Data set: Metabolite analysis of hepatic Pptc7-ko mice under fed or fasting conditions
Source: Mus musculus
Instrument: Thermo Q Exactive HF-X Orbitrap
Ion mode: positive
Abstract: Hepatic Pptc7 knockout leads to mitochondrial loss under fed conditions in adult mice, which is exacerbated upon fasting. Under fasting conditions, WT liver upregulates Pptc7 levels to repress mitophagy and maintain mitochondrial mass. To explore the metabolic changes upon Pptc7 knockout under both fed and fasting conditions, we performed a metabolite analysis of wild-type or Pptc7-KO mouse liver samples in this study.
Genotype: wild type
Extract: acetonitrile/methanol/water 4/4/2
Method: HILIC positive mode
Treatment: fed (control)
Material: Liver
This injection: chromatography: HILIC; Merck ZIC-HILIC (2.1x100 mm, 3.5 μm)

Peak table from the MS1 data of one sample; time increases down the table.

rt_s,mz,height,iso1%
221,146.0995,1.1e6,-
222,152.0704,4.8e5,-
223,114.0914,1.8e6,-
223,104.1072,1.5e6,-
223,129.0658,4.6e5,-
226,554.2538,4.0e5,-
226,645.2392,3.5e5,34
226,258.2787,2.5e6,19
226,560.2619,1.4e6,-
226,131.1623,5.4e5,-
226,282.2785,3.7e5,-
226,576.2357,3.6e5,-
227,293.8952,4.1e5,-
228,212.8764,4.5e5,-
228,211.3637,4.3e5,-
229,112.0871,1.6e6,-
229,198.0429,3.3e5,-
230,81.0452,1.6e6,-
230,271.0919,1.5e6,-
230,242.2837,7.6e5,20
230,913.5282,3.9e5,-
230,561.2652,3.9e5,-
230,212.3185,6.0e5,-
230,293.0738,3.9e5,-
230,139.0499,3.3e5,-
232,107.9670,2.0e6,-
232,98.0716,1.2e6,-
232,263.2404,4.4e5,-
233,195.0913,9.2e5,22
233,118.0652,8.2e5,-
233,211.1100,3.2e5,-
234,119.0603,1.2e6,-
234,213.1153,3.2e6,14
234,137.0456,1.3e6,-
234,212.3187,9.6e5,-
234,587.3694,8.4e5,40
234,94.0655,7.6e5,-
234,211.9151,6.1e5,-
234,402.3569,4.7e5,21
235,262.2371,2.7e6,-
235,626.3210,5.5e5,43
235,226.0967,4.0e5,-
237,107.9670,2.0e6,-
239,446.3984,5.7e5,-
239,192.9441,4.6e5,-
240,150.0758,4.5e5,-
241,153.0404,1.1e6,-
242,114.0915,1.8e6,-
243,277.9214,3.9e5,-
243,215.2557,5.6e5,-
245,126.0661,9.7e5,-
249,272.1850,1.0e6,-
250,234.1883,1.5e6,-
251,186.1849,4.0e5,-
253,174.1850,3.7e6,11
253,186.2213,5.6e5,-
253,329.2790,5.1e5,20
253,432.3828,4.8e5,37
253,775.5353,4.4e5,-
255,226.0817,6.1e5,-
255,200.2006,3.9e5,-
258,248.1676,3.7e5,-
259,516.2983,1.0e6,-
259,531.3247,3.2e5,75
260,118.0863,7.1e5,-
260,164.9671,4.5e5,-
263,300.2891,1.6e6,17
263,129.0770,4.2e5,-
264,305.2251,3.4e5,-
266,157.1697,3.6e5,-
267,98.0716,5.8e5,-
268,217.1907,3.2e5,-
268,228.2318,5.0e5,-
269,164.0564,3.4e5,-
270,123.0553,2.5e6,-
270,112.0871,2.5e6,-
270,232.1184,8.5e5,12
270,228.2682,6.1e5,17
272,182.1901,1.0e6,12
272,130.2552,5.0e5,-
272,345.2563,5.0e5,-
272,130.0615,3.2e5,-
273,794.6098,6.5e5,22
277,131.1564,5.6e5,-
277,132.1656,4.4e5,-
278,216.1413,1.3e6,-
278,505.4103,9.9e5,35
278,126.8953,3.9e5,-
278,167.9216,3.9e5,-
278,124.8973,4.1e5,-
278,201.1594,4.1e5,-
278,165.9236,3.9e5,-
279,81.0452,1.1e6,-
280,98.0716,6.0e5,-
280,200.2369,2.5e6,15
280,282.2785,6.8e5,-
282,289.2480,9.3e5,15
284,290.2683,1.4e6,-
284,270.3150,4.2e5,24
284,303.3081,3.5e5,-
